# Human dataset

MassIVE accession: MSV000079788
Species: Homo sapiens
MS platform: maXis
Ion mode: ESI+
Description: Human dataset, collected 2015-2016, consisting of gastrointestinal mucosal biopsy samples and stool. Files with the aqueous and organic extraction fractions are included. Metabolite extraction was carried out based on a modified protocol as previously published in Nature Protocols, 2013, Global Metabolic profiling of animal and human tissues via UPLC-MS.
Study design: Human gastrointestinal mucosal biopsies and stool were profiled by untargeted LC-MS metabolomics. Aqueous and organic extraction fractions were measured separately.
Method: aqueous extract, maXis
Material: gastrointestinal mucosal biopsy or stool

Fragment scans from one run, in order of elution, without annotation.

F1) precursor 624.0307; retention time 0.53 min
{"Mz": [622.029, 540.005, 477.989, 558.016, 475.992, 455.986, 624.032, 393.969],
 "rel": [100, 13, 4, 3, 3, 3, 2, 2]}

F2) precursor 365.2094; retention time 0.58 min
{"Mz": [262.138, 157.096, 284.122, 333.174, 147.113, 185.164, 141.101, 185.091, 130.085, 238.118, 169.096, 209.088, 159.080, 256.130],
 "rel": [100, 92, 65, 59, 59, 58, 55, 47, 46, 39, 39, 30, 29, 28]}

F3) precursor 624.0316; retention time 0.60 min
{"Mz": [622.029, 540.005, 477.988, 558.014, 393.969, 475.992, 455.986, 415.970],
 "rel": [100, 12, 5, 4, 3, 2, 2, 2]}

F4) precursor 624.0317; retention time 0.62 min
{"Mz": [622.029, 540.004, 477.987, 558.015, 475.992, 393.970, 455.986, 624.031],
 "rel": [100, 13, 5, 4, 3, 3, 2, 2]}

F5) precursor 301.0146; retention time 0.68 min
{"Mz": [186.089, 221.058, 185.081, 108.068, 223.054, 187.090, 107.059, 169.063, 204.032, 222.060, 159.078, 219.042, 170.070, 142.055],
 "rel": [100, 52, 48, 21, 18, 14, 11, 9, 9, 8, 8, 5, 4, 4]}

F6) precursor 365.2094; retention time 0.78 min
{"Mz": [262.138, 157.097, 147.113, 185.092, 185.163, 130.085, 284.124, 333.175, 129.102, 141.101, 169.095, 167.081, 256.130, 213.158],
 "rel": [100, 67, 66, 58, 50, 47, 45, 40, 39, 36, 32, 31, 31, 21]}

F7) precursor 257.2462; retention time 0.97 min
{"Mz": [170.025, 188.035, 204.032, 168.009, 152.106, 175.120, 206.072, 169.987, 239.146, 104.104, 128.986, 152.067, 186.018, 205.028],
 "rel": [100, 69, 41, 22, 19, 16, 16, 13, 12, 12, 12, 12, 12, 12]}

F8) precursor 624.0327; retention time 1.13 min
{"Mz": [622.029, 540.005, 477.987, 558.015, 393.969, 475.993, 455.986, 624.031, 413.976, 415.971],
 "rel": [100, 12, 5, 3, 3, 3, 3, 2, 2, 2]}

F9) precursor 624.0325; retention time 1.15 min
{"Mz": [622.029, 540.005, 477.988, 558.014, 475.992, 393.969, 455.985, 413.975, 331.953],
 "rel": [100, 11, 5, 4, 3, 3, 2, 2, 2]}

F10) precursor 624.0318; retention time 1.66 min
{"Mz": [622.029, 540.004, 477.987, 558.014, 393.969, 475.992, 455.986, 415.969, 624.032, 331.952],
 "rel": [100, 12, 4, 4, 3, 3, 3, 2, 2, 2]}

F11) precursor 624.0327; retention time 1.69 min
{"Mz": [622.029, 540.004, 477.988, 558.014, 393.968, 475.991, 455.985, 624.031],
 "rel": [100, 12, 5, 4, 3, 3, 3, 2]}

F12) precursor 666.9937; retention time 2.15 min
{"Mz": [622.026, 623.031, 540.001, 602.021, 541.009, 624.036, 378.414, 295.097, 477.986, 497.987, 305.979, 593.305, 498.227, 184.072],
 "rel": [100, 13, 12, 7, 6, 5, 4, 4, 4, 4, 4, 4, 3, 3]}

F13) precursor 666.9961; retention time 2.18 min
{"Mz": [622.025, 623.026, 540.006, 477.986, 455.983, 558.027, 622.125, 125.989, 554.931, 136.043, 385.441, 381.122, 397.686, 289.933],
 "rel": [100, 19, 13, 9, 9, 7, 6, 5, 5, 4, 4, 4, 4, 4]}

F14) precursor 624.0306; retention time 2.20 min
{"Mz": [622.029, 540.004, 477.988, 558.015, 393.970, 475.992, 455.985, 413.975, 624.032],
 "rel": [100, 11, 4, 4, 3, 3, 2, 2, 2]}

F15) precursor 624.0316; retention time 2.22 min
{"Mz": [622.029, 540.005, 477.988, 558.015, 393.969, 475.993, 455.986, 624.030, 415.972],
 "rel": [100, 12, 6, 4, 4, 3, 2, 2, 2]}

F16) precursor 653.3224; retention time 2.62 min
{"Mz": [653.323, 120.080, 259.139, 259.106, 112.052, 198.086, 609.302, 366.130, 360.180, 103.052, 369.103, 130.096, 565.309, 175.118],
 "rel": [100, 28, 25, 20, 15, 15, 12, 12, 12, 12, 12, 11, 11, 10]}

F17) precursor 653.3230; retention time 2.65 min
{"Mz": [653.321, 185.092, 277.117, 259.106, 152.057, 158.089, 136.075, 360.156, 259.140, 635.304, 176.105, 260.116, 120.078, 231.112],
 "rel": [100, 16, 16, 15, 15, 14, 13, 11, 11, 11, 10, 10, 9, 9]}

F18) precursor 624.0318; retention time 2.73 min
{"Mz": [622.029, 540.004, 477.987, 558.014, 393.969, 475.992, 455.986, 624.031, 413.976],
 "rel": [100, 12, 4, 4, 3, 3, 2, 2, 2]}

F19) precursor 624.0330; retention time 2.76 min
{"Mz": [622.029, 540.005, 477.988, 558.014, 393.969, 475.992, 455.987, 331.953, 413.976, 624.032, 415.971],
 "rel": [100, 14, 6, 4, 4, 3, 3, 2, 2, 2, 2]}

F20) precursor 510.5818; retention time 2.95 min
{"Mz": [136.074, 110.071, 175.119, 488.284, 209.103, 337.192, 417.240, 129.101, 304.159, 215.139, 266.122, 365.191, 248.111, 287.137],
 "rel": [100, 81, 64, 56, 55, 39, 37, 36, 35, 34, 28, 28, 27, 25]}

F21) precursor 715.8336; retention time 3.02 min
{"Mz": [110.070, 248.113, 266.124, 715.833, 337.155, 129.101, 209.102, 550.240, 310.171, 309.168, 175.120, 156.080, 661.757, 417.245],
 "rel": [100, 54, 47, 42, 34, 25, 22, 20, 19, 19, 19, 19, 19, 18]}

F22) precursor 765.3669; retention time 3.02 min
{"Mz": [110.071, 436.230, 337.197, 765.369, 365.194, 695.966, 745.387, 175.117, 677.963, 338.202, 126.058, 408.233, 651.806, 746.375],
 "rel": [100, 100, 91, 86, 79, 66, 51, 45, 44, 39, 38, 38, 35, 35]}

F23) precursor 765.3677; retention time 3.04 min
{"Mz": [110.070, 765.369, 651.814, 337.197, 181.106, 365.190, 157.099, 175.117, 209.103, 238.126, 436.231, 677.962, 757.364, 652.309],
 "rel": [100, 93, 73, 72, 62, 57, 49, 48, 40, 38, 35, 35, 33, 32]}

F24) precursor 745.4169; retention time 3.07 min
{"Mz": [745.419, 253.161, 399.232, 211.154, 110.070, 705.979, 126.056, 129.102, 184.073, 226.120, 617.359, 536.235, 290.079, 486.261],
 "rel": [100, 19, 16, 16, 12, 11, 11, 10, 10, 10, 10, 9, 9, 8]}

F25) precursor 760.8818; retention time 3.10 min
{"Mz": [342.129, 413.165, 240.133, 360.137, 444.239, 169.097, 141.102, 311.170, 541.298, 316.113, 213.087, 431.176, 343.131, 298.138],
 "rel": [100, 50, 49, 43, 32, 31, 27, 23, 21, 21, 20, 20, 19, 19]}

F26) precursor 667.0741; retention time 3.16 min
{"Mz": [622.025, 129.102, 623.029, 152.054, 173.095, 512.198, 539.999, 122.090, 136.062, 243.112, 459.230, 136.066, 523.770, 622.122],
 "rel": [100, 35, 24, 14, 14, 12, 12, 12, 11, 11, 11, 11, 11, 11]}

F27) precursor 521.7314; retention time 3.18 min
{"Mz": [110.072, 129.100, 136.073, 181.099, 161.092, 448.186, 147.111, 275.107, 157.096, 217.096, 488.288, 175.117, 317.178, 350.133],
 "rel": [100, 64, 60, 41, 34, 33, 33, 32, 32, 31, 30, 29, 29, 29]}

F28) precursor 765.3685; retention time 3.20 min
{"Mz": [110.071, 365.191, 765.366, 436.227, 337.194, 337.163, 266.123, 209.103, 745.381, 175.118, 181.106, 408.231, 651.804, 493.249],
 "rel": [100, 74, 63, 57, 52, 42, 33, 32, 30, 28, 28, 25, 25, 23]}

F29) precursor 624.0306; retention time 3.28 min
{"Mz": [622.029, 540.004, 477.988, 558.015, 475.992, 455.986, 393.969, 413.976],
 "rel": [100, 12, 5, 3, 3, 3, 3, 2]}

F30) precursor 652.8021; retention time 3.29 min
{"Mz": [129.102, 226.117, 652.799, 215.137, 244.131, 201.088, 245.130, 130.083, 213.086, 152.054, 147.112, 544.208, 209.094, 415.161],
 "rel": [100, 79, 43, 41, 33, 26, 25, 24, 23, 21, 21, 20, 18, 17]}

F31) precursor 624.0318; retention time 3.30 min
{"Mz": [622.029, 540.005, 477.989, 558.015, 393.970, 475.992, 455.986, 413.976, 624.032],
 "rel": [100, 11, 5, 4, 3, 3, 3, 2, 2]}

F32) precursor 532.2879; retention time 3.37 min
{"Mz": [532.286, 129.100, 175.117, 217.139, 155.081, 245.090, 159.093, 271.177, 110.072, 136.073, 530.329, 130.083, 150.066, 184.073],
 "rel": [100, 58, 49, 45, 40, 37, 35, 27, 26, 26, 26, 25, 24, 23]}

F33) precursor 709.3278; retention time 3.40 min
{"Mz": [244.128, 147.077, 227.102, 245.131, 110.071, 343.198, 159.095, 157.109, 169.129, 198.124, 284.154, 386.206, 593.263, 136.073],
 "rel": [100, 14, 12, 10, 9, 9, 7, 7, 7, 7, 7, 7, 6, 6]}

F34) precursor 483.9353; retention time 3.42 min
{"Mz": [171.149, 110.071, 156.076, 228.132, 266.161, 129.102, 186.087, 209.103, 199.143, 448.238, 319.141, 257.126, 143.117, 157.097],
 "rel": [100, 57, 55, 44, 44, 38, 32, 26, 24, 19, 18, 18, 17, 16]}

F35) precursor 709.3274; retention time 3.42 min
{"Mz": [244.128, 147.075, 245.132, 227.103, 129.102, 343.194, 259.089, 386.203, 241.118, 241.084, 258.142, 199.074, 189.085, 615.291],
 "rel": [100, 23, 19, 10, 7, 5, 4, 4, 3, 3, 3, 3, 3, 3]}

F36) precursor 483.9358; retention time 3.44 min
{"Mz": [171.148, 156.076, 110.071, 266.159, 129.101, 186.086, 209.102, 228.133, 257.124, 199.143, 319.140, 157.096, 143.118, 171.111],
 "rel": [100, 81, 67, 61, 54, 36, 34, 33, 33, 30, 28, 25, 21, 19]}

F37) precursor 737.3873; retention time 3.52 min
{"Mz": [244.164, 129.101, 414.234, 513.302, 217.079, 283.140, 389.166, 396.220, 679.882, 209.127, 245.169, 186.125, 485.302, 508.260],
 "rel": [100, 78, 30, 29, 25, 23, 20, 19, 17, 17, 17, 16, 15, 15]}

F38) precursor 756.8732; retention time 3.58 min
{"Mz": [129.101, 756.877, 243.095, 358.118, 245.075, 285.019, 114.055, 424.212, 310.176, 407.189, 665.399, 330.123, 104.052, 226.118],
 "rel": [100, 93, 91, 83, 74, 63, 58, 58, 56, 55, 49, 46, 44, 43]}

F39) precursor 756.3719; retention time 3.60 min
{"Mz": [129.101, 213.089, 244.126, 215.135, 226.117, 185.089, 104.052, 756.373, 341.216, 159.112, 209.090, 240.132, 187.140, 261.099],
 "rel": [100, 36, 32, 31, 29, 28, 26, 25, 20, 18, 18, 17, 17, 17]}

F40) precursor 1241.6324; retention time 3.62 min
{"Mz": [129.102, 1241.623, 244.130, 226.119, 373.172, 1215.647, 491.206, 1101.893, 355.161, 619.305, 344.125, 130.104, 1131.594, 514.257],
 "rel": [100, 85, 40, 30, 13, 12, 12, 12, 11, 11, 11, 10, 10, 10]}

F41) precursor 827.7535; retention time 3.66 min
{"Mz": [129.102, 226.118, 244.128, 213.086, 240.133, 313.186, 344.126, 183.148, 185.091, 217.081, 130.105, 258.106, 355.160, 442.228],
 "rel": [100, 28, 20, 20, 16, 10, 10, 9, 8, 8, 8, 7, 7, 7]}

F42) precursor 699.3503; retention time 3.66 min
{"Mz": [245.077, 227.066, 697.294, 387.150, 143.115, 316.114, 217.079, 171.111, 129.101, 270.111, 110.071, 235.109, 200.136, 155.082],
 "rel": [100, 74, 71, 67, 66, 55, 49, 44, 43, 42, 35, 35, 34, 33]}

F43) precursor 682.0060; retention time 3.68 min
{"Mz": [159.090, 110.070, 129.101, 175.118, 258.107, 130.064, 170.060, 187.084, 160.093, 266.122, 132.079, 209.103, 186.124, 329.147],
 "rel": [100, 27, 21, 19, 14, 14, 11, 11, 10, 10, 9, 9, 9, 9]}

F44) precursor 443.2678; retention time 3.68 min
{"Mz": [129.102, 140.070, 173.127, 143.118, 262.138, 212.102, 185.090, 311.171, 228.134, 201.121, 171.111, 183.113, 147.113, 130.088],
 "rel": [100, 66, 54, 51, 51, 43, 42, 39, 35, 32, 32, 29, 29, 26]}

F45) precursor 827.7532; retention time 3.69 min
{"Mz": [129.101, 244.128, 226.118, 240.133, 213.085, 313.184, 217.081, 185.090, 102.054, 183.147, 344.126, 201.084, 258.108, 368.200],
 "rel": [100, 33, 26, 23, 13, 13, 12, 11, 10, 10, 10, 10, 9, 9]}

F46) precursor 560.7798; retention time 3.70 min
{"Mz": [129.102, 102.053, 230.149, 219.082, 245.076, 243.097, 201.124, 227.066, 144.104, 136.073, 161.127, 195.075, 171.078, 213.087],
 "rel": [100, 45, 34, 30, 28, 26, 24, 22, 22, 20, 20, 20, 19, 19]}

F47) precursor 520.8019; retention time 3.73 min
{"Mz": [127.086, 155.081, 413.201, 217.080, 169.133, 197.126, 395.190, 284.160, 248.160, 129.102, 298.136, 266.149, 474.321, 330.167],
 "rel": [100, 66, 60, 52, 48, 46, 40, 39, 38, 31, 27, 26, 25, 25]}

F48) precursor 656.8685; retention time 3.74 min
{"Mz": [199.143, 171.147, 110.072, 129.102, 266.160, 327.203, 518.263, 270.183, 479.263, 258.110, 216.094, 656.865, 171.073, 130.048],
 "rel": [100, 83, 49, 47, 37, 33, 32, 31, 30, 29, 28, 27, 26, 24]}

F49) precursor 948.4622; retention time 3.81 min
{"Mz": [316.113, 387.150, 227.065, 288.119, 245.076, 301.149, 317.116, 388.151, 486.218, 187.072, 133.059, 258.108, 217.080, 286.100],
 "rel": [100, 83, 46, 25, 24, 21, 19, 13, 10, 10, 10, 9, 9, 9]}

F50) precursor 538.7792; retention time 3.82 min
{"Mz": [129.100, 175.120, 199.108, 120.080, 216.132, 215.138, 213.089, 344.122, 130.087, 129.064, 226.119, 244.132, 386.259, 186.124],
 "rel": [100, 39, 37, 36, 27, 26, 24, 24, 23, 21, 21, 19, 18, 18]}

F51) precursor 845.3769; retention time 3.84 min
{"Mz": [845.379, 156.076, 227.102, 356.195, 129.101, 269.159, 343.128, 842.453, 129.066, 316.116, 490.195, 169.133, 258.104, 270.162],
 "rel": [100, 66, 50, 50, 46, 45, 42, 33, 32, 32, 32, 30, 29, 28]}

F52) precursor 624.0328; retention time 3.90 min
{"Mz": [622.029, 540.005, 477.989, 558.015, 475.993, 393.970, 455.987],
 "rel": [100, 11, 4, 4, 3, 3, 2]}

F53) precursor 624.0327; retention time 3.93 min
{"Mz": [622.029, 540.005, 477.988, 558.016, 393.969, 475.993, 455.986],
 "rel": [100, 11, 5, 4, 3, 3, 2]}

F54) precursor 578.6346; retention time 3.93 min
{"Mz": [110.070, 353.160, 499.259, 324.126, 540.220, 129.101, 213.084, 120.080, 282.119, 348.197, 169.135, 272.155, 226.118, 419.245],
 "rel": [100, 50, 49, 47, 47, 46, 46, 43, 42, 37, 35, 35, 34, 34]}

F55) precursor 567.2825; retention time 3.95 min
{"Mz": [136.074, 215.139, 129.102, 197.128, 251.101, 226.118, 215.102, 187.107, 249.157, 244.128, 170.117, 279.098, 129.066, 297.156],
 "rel": [100, 71, 70, 67, 61, 31, 31, 30, 29, 28, 26, 23, 22, 21]}

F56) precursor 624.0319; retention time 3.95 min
{"Mz": [622.029, 540.005, 477.987, 558.014, 475.991, 455.985, 393.969, 624.032, 413.975],
 "rel": [100, 12, 5, 5, 3, 3, 3, 2, 2]}

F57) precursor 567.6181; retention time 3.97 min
{"Mz": [136.075, 129.102, 110.070, 215.137, 197.128, 120.080, 252.111, 213.085, 251.102, 167.091, 187.106, 169.135, 173.131, 312.164],
 "rel": [100, 89, 49, 41, 40, 36, 34, 34, 34, 29, 29, 29, 28, 27]}

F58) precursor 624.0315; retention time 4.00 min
{"Mz": [622.029, 540.004, 477.988, 558.014, 393.970, 475.992, 455.986, 624.033, 331.953, 413.975],
 "rel": [100, 12, 5, 4, 4, 3, 3, 2, 2, 2]}

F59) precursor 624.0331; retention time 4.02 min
{"Mz": [622.029, 540.004, 477.989, 558.014, 455.985, 475.993, 393.969, 413.976, 415.970, 624.032, 331.953],
 "rel": [100, 14, 6, 5, 3, 3, 3, 2, 2, 2, 2]}

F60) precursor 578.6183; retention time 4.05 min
{"Mz": [136.075, 235.118, 110.071, 120.079, 129.102, 283.142, 130.088, 198.088, 200.099, 166.062, 407.209, 263.100, 439.210, 355.163],
 "rel": [100, 67, 60, 60, 39, 35, 26, 19, 19, 18, 18, 17, 16, 15]}
